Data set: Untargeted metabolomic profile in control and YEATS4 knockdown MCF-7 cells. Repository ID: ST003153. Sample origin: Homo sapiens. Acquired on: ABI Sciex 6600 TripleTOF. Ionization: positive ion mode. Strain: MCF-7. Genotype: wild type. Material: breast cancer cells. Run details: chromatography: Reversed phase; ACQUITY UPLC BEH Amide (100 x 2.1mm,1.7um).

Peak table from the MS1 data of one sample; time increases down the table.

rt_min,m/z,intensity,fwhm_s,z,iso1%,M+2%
4.29,189.141,2.2e3,6,-,-,-
4.29,147.122,1.3e3,4,-,-,-
4.30,99.981,2.3e3,21,-,-,-
4.30,417.136,1.4e3,7,-,-,-
4.31,205.093,3.5e3,18,1,20,-
4.31,148.118,2.9e3,9,-,-,-
4.31,111.007,1.7e3,19,-,-,-
4.31,233.098,1.4e3,3,-,-,-
4.32,328.050,1.3e4,19,1,16,-
4.32,286.040,4.1e3,18,-,-,-
4.32,338.980,4.0e3,4,-,-,-
4.32,312.072,3.4e3,22,-,-,-
4.32,486.045,1.9e3,3,-,-,-
4.32,362.040,1.8e3,6,-,-,-
4.32,178.092,1.6e3,3,-,-,-
4.32,236.083,1.6e3,18,-,-,-
4.33,252.061,9.7e3,18,1,17,-
4.33,287.101,2.3e3,3,-,-,-
4.33,362.036,2.2e3,17,-,-,-
4.33,298.003,1.8e3,3,-,-,-
4.33,143.059,1.7e3,18,-,-,-
4.33,481.135,1.6e3,4,-,-,-
4.33,387.195,1.5e3,4,-,-,-
4.33,256.102,1.3e3,4,-,-,-
4.33,334.071,1.3e3,7,-,-,-
4.34,240.129,1.3e4,3,-,-,-
4.34,217.484,7.3e3,4,-,-,-
4.34,315.186,6.9e3,4,-,-,-
4.34,144.107,6.7e3,4,1,14,-
4.34,300.142,4.0e3,3,-,-,-
4.35,353.097,6.1e3,5,1,35,-
4.35,303.136,4.0e3,4,-,-,-
4.35,428.011,3.2e3,3,-,-,-
4.35,488.159,3.2e3,5,1,30,-
4.35,141.044,2.8e3,23,-,-,-
4.35,405.152,2.1e3,2,-,-,-
4.35,192.005,1.8e3,4,-,-,-
4.35,162.080,1.5e3,4,-,-,-
4.36,232.057,7.4e3,5,-,-,-
4.36,253.561,6.9e3,3,-,-,-
